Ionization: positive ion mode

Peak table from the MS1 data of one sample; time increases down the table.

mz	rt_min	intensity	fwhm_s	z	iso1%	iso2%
157.996	9.05	1.7e1	7	-	-	-
143.958	9.07	2.1e1	7	-	-	-
149.023	9.07	1.5e1	2	-	-	-
130.009	9.07	1.1e1	6	-	-	-
281.102	9.08	2.6e1	4	-	-	-
795.334	9.09	4.3e1	7	-	-	-
796.349	9.09	2.5e1	5	-	-	-
139.990	9.09	2.4e1	3	-	-	-
112.515	9.09	9.1e0	7	-	-	-
486.096	9.10	4.6e1	3	-	-	-
790.382	9.10	2.8e1	6	1	54	-
112.956	9.10	2.0e1	4	-	-	-
149.951	9.10	8.8e0	4	-	-	-
121.064	9.11	5.4e1	7	-	-	-
128.952	9.12	6.7e1	21	-	-	-
790.360	9.12	2.7e1	4	-	-	-
101.071	9.12	8.7e0	7	-	-	-
433.237	9.13	4.4e1	8	-	-	-
796.336	9.13	2.6e1	4	-	-	-
267.122	9.15	5.0e1	4	-	-	-
366.034	9.15	1.6e1	4	-	-	-
303.885	9.15	1.1e1	10	-	-	-
126.959	9.15	9.1e0	5	-	-	-
410.160	9.16	6.4e1	4	-	-	-
466.216	9.16	6.1e1	7	-	-	-
404.209	9.16	6.1e1	3	-	-	-
111.518	9.16	1.9e1	14	-	-	-
182.976	9.16	1.5e1	4	-	-	-
114.969	9.16	1.4e1	5	-	-	-
419.225	9.18	6.1e1	5	-	-	-
112.520	9.18	9.1e0	5	-	-	-
140.994	9.22	1.5e1	5	-	-	-
100.009	9.22	1.0e1	4	-	-	-
101.508	9.22	8.1e0	3	-	-	-
258.242	9.23	8.1e0	4	-	-	-
144.973	9.25	9.6e0	4	-	-	-
114.969	9.27	1.6e1	15	-	-	-
303.881	9.29	1.7e1	8	-	-	-
143.067	9.29	1.1e1	4	-	-	-
143.959	9.30	1.6e1	5	-	-	-
145.930	9.30	1.4e1	4	-	-	-
117.955	9.30	1.3e1	4	-	-	-
113.014	9.32	1.1e1	5	-	-	-
165.980	9.33	1.0e1	3	-	-	-
111.518	9.36	2.0e1	16	-	-	-
275.895	9.36	8.3e0	6	-	-	-
112.514	9.38	1.1e1	6	-	-	-
241.884	9.39	2.9e1	4	-	-	-
159.963	9.40	1.9e1	10	-	-	-
154.988	9.40	1.6e1	3	-	-	-
126.954	9.40	1.1e1	5	-	-	-
100.508	9.40	3.1e1	19	-	-	-
115.963	9.40	2.8e1	20	-	-	-
171.993	9.41	1.4e1	8	-	-	-
145.927	9.45	1.8e1	5	-	-	-
241.876	9.47	2.8e1	6	-	-	-
112.955	9.47	2.5e1	8	-	-	-
140.995	9.47	1.6e1	8	-	-	-
163.983	9.49	9.1e0	3	-	-	-
186.957	9.50	5.9e1	6	-	-	-
157.997	9.50	1.5e1	6	-	-	-
111.983	9.51	2.0e1	5	-	-	-
159.971	9.52	1.3e1	4	-	-	-
186.956	9.54	5.8e1	9	-	-	-
169.976	9.54	2.1e1	12	-	-	-
145.925	9.54	1.7e1	6	-	-	-
114.968	9.54	1.2e1	3	-	-	-
113.011	9.54	1.2e1	5	-	-	-
258.881	9.55	1.6e1	4	-	-	-
143.065	9.57	9.1e0	3	-	-	-
139.985	9.58	2.8e1	5	-	-	-
154.988	9.58	1.9e1	4	-	-	-
111.517	9.59	2.2e1	7	-	-	-
144.983	9.59	8.1e0	7	-	-	-
149.951	9.59	8.1e0	3	-	-	-
184.986	9.61	1.7e1	4	-	-	-
303.890	9.63	1.7e1	3	-	-	-
140.955	9.63	1.0e1	6	-	-	-
113.963	9.64	6.6e1	50	-	-	-
169.975	9.66	2.4e1	5	-	-	-
112.520	9.67	1.5e1	5	-	-	-
124.959	9.67	8.1e0	3	-	-	-
111.518	9.67	1.8e1	17	-	-	-
157.083	9.67	1.3e1	8	-	-	-
113.010	9.68	1.0e1	4	-	-	-
140.997	9.70	2.3e1	6	-	-	-
184.980	9.71	2.3e1	9	-	-	-
111.981	9.72	2.7e1	11	-	-	-
186.954	9.73	6.0e1	9	-	-	-
130.967	9.75	5.4e1	15	-	-	-
112.961	9.75	1.8e1	8	-	-	-
243.877	9.75	8.1e0	4	-	-	-
112.516	9.76	1.4e1	7	-	-	-
113.015	9.76	1.3e1	5	-	-	-
128.951	9.77	6.5e1	36	-	-	-
241.883	9.77	2.9e1	8	-	-	-
100.012	9.77	1.2e1	9	-	-	-
114.973	9.79	1.6e1	8	-	-	-
145.960	9.79	1.2e1	3	-	-	-
102.029	9.79	8.1e0	3	-	-	-
140.994	9.82	1.4e1	11	-	-	-
944.097	9.85	1.9e1	5	-	-	-
111.516	9.85	1.5e1	5	-	-	-
112.520	9.85	1.1e1	5	-	-	-
101.069	9.85	9.7e0	8	-	-	-
145.930	9.87	2.1e1	5	-	-	-
158.002	9.87	1.8e1	7	-	-	-
1180.100	9.87	9.1e0	6	-	-	-
117.962	9.88	1.2e1	6	-	-	-
953.291	9.88	1.0e1	5	-	-	-
110.017	9.89	3.1e1	12	-	-	-
139.985	9.89	2.8e1	10	-	-	-
1179.611	9.89	1.2e1	5	-	-	-
159.963	9.90	1.6e1	9	-	-	-
165.993	9.91	1.2e1	7	-	-	-
139.991	9.93	3.0e1	4	-	-	-
243.878	9.93	1.8e1	4	-	-	-
130.965	9.94	4.9e1	8	-	-	-
111.982	9.94	3.1e1	10	-	-	-
113.013	9.96	1.4e1	5	-	-	-
186.953	9.97	5.5e1	4	-	-	-
159.960	9.97	1.1e1	5	-	-	-
258.887	9.98	1.5e1	5	-	-	-
143.068	9.98	9.1e0	4	-	-	-
304.885	9.98	8.1e0	4	-	-	-
171.992	10.00	1.4e1	3	-	-	-
140.956	10.02	1.0e1	2	-	-	-
145.926	10.04	1.6e1	6	-	-	-
446.250	10.06	2.4e1	3	-	-	-
117.957	10.06	1.2e1	5	-	-	-
112.956	10.07	2.6e1	4	-	-	-
114.967	10.07	1.4e1	5	-	-	-
460.265	10.08	1.5e1	4	-	-	-
186.954	10.09	4.9e1	7	-	-	-
158.001	10.09	1.7e1	7	-	-	-
156.962	10.09	1.4e1	3	-	-	-
141.957	10.10	5.1e1	6	-	-	-
241.883	10.10	3.3e1	14	-	-	-
140.996	10.11	1.6e1	5	-	-	-
101.508	10.11	9.1e0	6	-	-	-
143.954	10.11	1.9e1	4	-	-	-
130.966	10.12	5.2e1	33	-	-	-
111.984	10.12	2.1e1	7	-	-	-
169.976	10.14	1.9e1	11	-	-	-
460.272	10.14	1.7e1	3	-	-	-
184.985	10.16	2.6e1	5	-	-	-
140.992	10.16	1.9e1	5	-	-	-
128.953	10.16	5.4e1	4	-	-	-
143.959	10.16	2.9e1	18	-	-	-
139.988	10.16	2.8e1	7	-	-	-
337.232	10.16	2.3e1	2	-	-	-
112.517	10.16	1.7e1	4	-	-	-
114.967	10.16	1.2e1	2	-	-	-
112.955	10.17	1.4e1	4	-	-	-
141.960	10.18	6.2e1	7	-	-	-
111.980	10.22	2.4e1	3	-	-	-
157.083	10.22	1.5e1	6	-	-	-
112.513	10.22	1.0e1	4	-	-	-
303.888	10.22	1.4e1	3	-	-	-
100.009	10.23	1.2e1	4	-	-	-
126.958	10.23	9.3e0	5	-	-	-
112.961	10.24	1.9e1	5	-	-	-
337.239	10.26	3.6e1	6	-	-	-
115.964	10.26	2.7e1	40	-	-	-
111.517	10.26	2.5e1	27	-	-	-
117.958	10.26	1.5e1	6	-	-	-
113.014	10.26	1.5e1	17	-	-	-
110.016	10.27	3.6e1	45	-	-	-
100.014	10.27	1.2e1	5	-	-	-
153.988	10.27	1.1e1	5	-	-	-
660.372	10.29	1.1e1	3	-	-	-
660.355	10.30	1.2e1	6	-	-	-
367.147	10.31	2.3e1	6	-	-	-
128.950	10.32	5.7e1	19	-	-	-
694.388	10.32	4.1e1	4	1	33	-
159.967	10.33	1.2e1	5	-	-	-
165.991	10.33	1.1e1	4	-	-	-
186.955	10.33	6.2e1	20	-	-	-
337.234	10.33	2.1e1	3	-	-	-
158.000	10.34	1.1e1	5	-	-	-
159.959	10.35	1.3e1	5	-	-	-
141.961	10.36	6.0e1	4	-	-	-
101.070	10.36	8.8e0	3	-	-	-
100.507	10.37	3.3e1	17	-	-	-
354.278	10.37	1.7e1	5	-	-	-
124.958	10.37	1.1e1	3	-	-	-
101.506	10.38	9.1e0	6	-	-	-
165.983	10.39	1.4e1	8	-	-	-
477.284	10.42	2.0e1	2	-	-	-
113.964	10.43	6.0e1	21	-	-	-
117.954	10.43	8.4e0	8	-	-	-
182.975	10.44	1.7e1	6	-	-	-
111.520	10.44	2.4e1	14	-	-	-
112.958	10.46	1.9e1	4	-	-	-
169.975	10.46	1.6e1	5	-	-	-
117.936	10.46	1.0e1	4	-	-	-
113.961	10.49	5.6e1	7	-	-	-
171.994	10.49	1.0e1	6	-	-	-
521.272	10.50	1.2e1	5	-	-	-
140.955	10.50	1.2e1	7	-	-	-
143.954	10.51	2.6e1	4	-	-	-
113.017	10.51	1.4e1	5	-	-	-
128.948	10.54	5.1e1	4	-	-	-
111.980	10.54	2.4e1	12	-	-	-
111.515	10.54	1.8e1	3	-	-	-
140.992	10.55	2.1e1	4	-	-	-
492.271	10.55	1.6e1	4	-	-	-
101.071	10.55	1.2e1	5	-	-	-
144.981	10.55	9.1e0	5	-	-	-
113.014	10.56	1.6e1	8	-	-	-
186.959	10.57	5.0e1	6	-	-	-
368.144	10.57	2.8e1	7	-	-	-
114.966	10.57	1.0e1	4	-	-	-
705.840	10.58	1.5e1	5	-	-	-
269.180	10.58	9.1e0	6	-	-	-
354.275	10.59	6.5e1	7	-	-	-
335.255	10.59	4.4e1	4	-	-	-
241.884	10.60	2.8e1	4	-	-	-
497.310	10.60	2.1e1	6	-	-	-
112.516	10.60	1.6e1	10	-	-	-
117.961	10.60	1.4e1	4	-	-	-
128.951	10.60	5.1e1	30	-	-	-
367.141	10.60	5.0e1	3	-	-	-
368.643	10.60	1.6e1	5	-	-	-
733.273	10.61	1.7e1	6	-	-	-
261.220	10.62	5.1e1	8	-	-	-
143.958	10.62	3.5e1	7	-	-	-
158.001	10.62	1.8e1	4	-	-	-
112.956	10.62	1.7e1	14	-	-	-
159.962	10.62	1.1e1	4	-	-	-
141.959	10.63	5.7e1	29	-	-	-
354.269	10.63	5.3e1	4	-	-	-
169.978	10.63	1.4e1	3	-	-	-
139.988	10.64	3.8e1	15	-	-	-
367.143	10.64	3.6e1	3	-	-	-
515.322	10.64	1.5e1	3	-	-	-
171.990	10.64	1.3e1	4	-	-	-
157.080	10.64	1.1e1	3	-	-	-
117.956	10.64	1.1e1	3	-	-	-
101.066	10.64	9.3e0	7	-	-	-
243.213	10.65	1.0e1	3	-	-	-
303.889	10.65	8.1e0	4	-	-	-
126.965	10.67	1.0e1	4	-	-	-
115.965	10.68	3.1e1	16	-	-	-
114.970	10.70	8.1e0	12	-	-	-
477.280	10.71	6.4e1	6	-	-	-
540.302	10.71	3.7e1	9	-	-	-
241.881	10.71	2.7e1	9	-	-	-
145.939	10.71	1.4e1	4	-	-	-
139.983	10.72	3.1e1	5	-	-	-
143.960	10.73	2.6e1	8	-	-	-
111.517	10.73	2.4e1	8	-	-	-
286.620	10.74	1.4e1	5	-	-	-
458.267	10.75	1.1e1	4	-	-	-
182.981	10.76	2.0e1	3	-	-	-
102.027	10.76	8.1e0	3	-	-	-
112.515	10.77	2.3e1	4	-	-	-
141.000	10.77	1.4e1	4	-	-	-
541.314	10.77	1.1e1	5	-	-	-
114.970	10.78	8.1e0	12	-	-	-
492.272	10.79	4.2e1	2	-	-	-
159.965	10.80	1.6e1	5	-	-	-
110.017	10.81	3.3e1	13	-	-	-
156.962	10.81	9.9e0	4	-	-	-
165.978	10.81	8.6e0	3	-	-	-
241.887	10.82	2.4e1	10	-	-	-
111.985	10.82	2.0e1	3	-	-	-
303.878	10.82	8.3e0	4	-	-	-
111.520	10.84	2.9e1	28	-	-	-
242.883	10.84	1.1e1	4	-	-	-
187.971	10.84	8.1e0	3	-	-	-
186.957	10.85	4.7e1	5	-	-	-
101.070	10.85	1.1e1	9	-	-	-
274.861	10.85	1.0e1	3	-	-	-
113.015	10.87	2.2e1	12	-	-	-
112.961	10.88	1.7e1	7	-	-	-
126.960	10.88	8.1e0	3	-	-	-
130.965	10.89	3.5e1	13	-	-	-
143.956	10.89	3.0e1	3	-	-	-
157.078	10.89	1.4e1	10	-	-	-
140.997	10.91	1.3e1	3	-	-	-
595.276	10.94	1.7e1	5	-	-	-
577.274	10.96	4.9e1	7	-	-	-
141.958	10.97	5.7e1	4	-	-	-
100.507	10.97	5.5e1	76	-	-	-
117.958	10.97	1.1e1	4	-	-	-
241.885	10.98	2.5e1	5	-	-	-
278.218	10.99	3.6e1	5	-	-	-
578.274	10.99	1.3e1	5	-	-	-
130.964	10.99	3.2e1	14	-	-	-
278.215	11.01	3.7e1	7	-	-	-
144.982	11.01	1.1e1	6	-	-	-
182.977	11.02	2.3e1	5	-	-	-
101.067	11.02	1.1e1	7	-	-	-
113.012	11.03	1.5e1	4	-	-	-
595.293	11.04	1.4e1	3	-	-	-
171.983	11.04	9.1e0	6	-	-	-
157.086	11.05	1.3e1	4	-	-	-
432.874	11.05	1.1e1	4	-	-	-
100.009	11.06	1.1e1	13	-	-	-
114.972	11.07	1.1e1	5	-	-	-
114.965	11.10	9.1e0	7	-	-	-
113.015	11.10	1.8e1	9	-	-	-
110.522	11.10	8.8e0	7	-	-	-
334.237	11.11	2.7e1	4	-	-	-
111.976	11.11	1.7e1	4	-	-	-
527.233	11.12	5.2e1	6	-	-	-
469.239	11.12	1.6e1	8	-	-	-
258.882	11.12	1.4e1	8	-	-	-
559.168	11.14	1.5e1	5	-	-	-
153.988	11.14	9.1e0	5	-	-	-
113.966	11.15	5.9e1	4	-	-	-
505.254	11.15	3.7e1	8	-	-	-
110.015	11.15	3.7e1	5	-	-	-
141.957	11.15	4.9e1	4	-	-	-
157.997	11.15	1.2e1	6	-	-	-
506.256	11.17	1.2e1	4	-	-	-
101.071	11.17	1.0e1	3	-	-	-
186.959	11.18	5.4e1	15	-	-	-
223.983	11.19	1.4e1	8	-	-	-
101.504	11.19	8.1e0	5	-	-	-
494.311	11.20	1.0e1	6	-	-	-
291.192	11.21	2.1e1	5	-	-	-
100.008	11.21	1.2e1	5	-	-	-
110.018	11.21	3.4e1	31	-	-	-
154.991	11.21	1.5e1	4	-	-	-
337.274	11.22	1.7e1	6	-	-	-
243.879	11.22	1.5e1	3	-	-	-
479.295	11.23	4.8e1	4	-	-	-
182.977	11.23	2.1e1	4	-	-	-
157.081	11.25	1.5e1	9	-	-	-
142.992	11.25	1.0e1	5	-	-	-
241.885	11.26	3.1e1	23	-	-	-
542.318	11.26	3.0e1	7	-	-	-
1028.539	11.26	1.4e1	3	-	-	-
128.952	11.27	4.8e1	10	-	-	-
635.202	11.27	3.0e1	9	-	-	-
140.962	11.27	1.1e1	4	-	-	-
1015.296	11.27	1.1e1	4	-	-	-
288.630	11.27	9.7e0	4	-	-	-
141.956	11.28	4.6e1	5	-	-	-
522.342	11.28	3.9e1	6	-	-	-
112.513	11.28	1.8e1	6	-	-	-
633.188	11.29	2.9e1	5	-	-	-
1352.741	11.29	2.5e1	6	-	-	-
1018.804	11.29	1.7e1	8	-	-	-
1014.512	11.29	1.6e1	5	-	-	-
113.013	11.30	1.9e1	9	-	-	-
258.888	11.30	1.3e1	12	-	-	-
101.010	11.30	1.0e1	3	-	-	-
1019.016	11.30	8.2e0	6	-	-	-
139.990	11.31	3.9e1	6	-	-	-
184.984	11.31	3.6e1	11	-	-	-
153.980	11.31	1.2e1	2	-	-	-
143.065	11.31	9.1e0	3	-	-	-
561.266	11.33	1.5e1	5	-	-	-
125.968	11.33	1.0e1	6	-	-	-
537.295	11.34	5.7e1	8	1	31	-
184.980	11.34	3.2e1	6	-	-	-
335.258	11.34	1.7e1	4	-	-	-
596.309	11.34	9.1e0	3	-	-	-
1019.314	11.34	8.1e0	7	-	-	-
522.282	11.36	6.9e1	5	-	-	-
141.962	11.36	6.1e1	5	-	-	-
497.311	11.37	3.0e1	7	-	-	-
112.963	11.37	1.6e1	5	-	-	-
101.506	11.37	9.1e0	3	-	-	-
117.959	11.38	1.2e1	4	-	-	-
111.977	11.39	1.7e1	8	-	-	-
532.338	11.40	1.5e1	3	-	-	-
110.015	11.41	2.8e1	3	-	-	-
523.279	11.41	2.0e1	5	-	-	-
182.978	11.42	2.7e1	5	-	-	-
165.987	11.42	1.2e1	6	-	-	-
403.144	11.42	1.2e1	4	-	-	-
143.955	11.42	2.5e1	4	-	-	-
111.983	11.43	1.9e1	4	-	-	-
100.010	11.44	1.6e1	18	-	-	-
125.975	11.44	1.0e1	4	-	-	-
211.035	11.44	9.1e0	5	-	-	-
142.958	11.44	8.1e0	5	-	-	-
505.248	11.45	5.1e1	10	-	-	-
470.243	11.45	3.7e1	3	-	-	-
506.263	11.45	1.6e1	7	-	-	-
101.067	11.45	1.4e1	4	-	-	-
558.173	11.46	5.5e1	5	-	-	-
467.127	11.46	2.6e1	5	-	-	-
1010.492	11.46	1.2e1	5	-	-	-
529.245	11.47	3.9e1	9	-	-	-
982.529	11.47	3.6e1	6	-	-	-
469.115	11.47	2.3e1	5	-	-	-
300.975	11.47	1.0e1	3	-	-	-
500.273	11.48	3.2e1	10	-	-	-
559.168	11.48	4.6e1	7	-	-	-
507.270	11.48	3.5e1	4	-	-	-
112.955	11.48	1.7e1	9	-	-	-
110.017	11.49	4.7e1	39	-	-	-
113.017	11.49	1.6e1	10	-	-	-
470.229	11.50	4.2e1	4	-	-	-
288.627	11.50	2.0e1	3	-	-	-
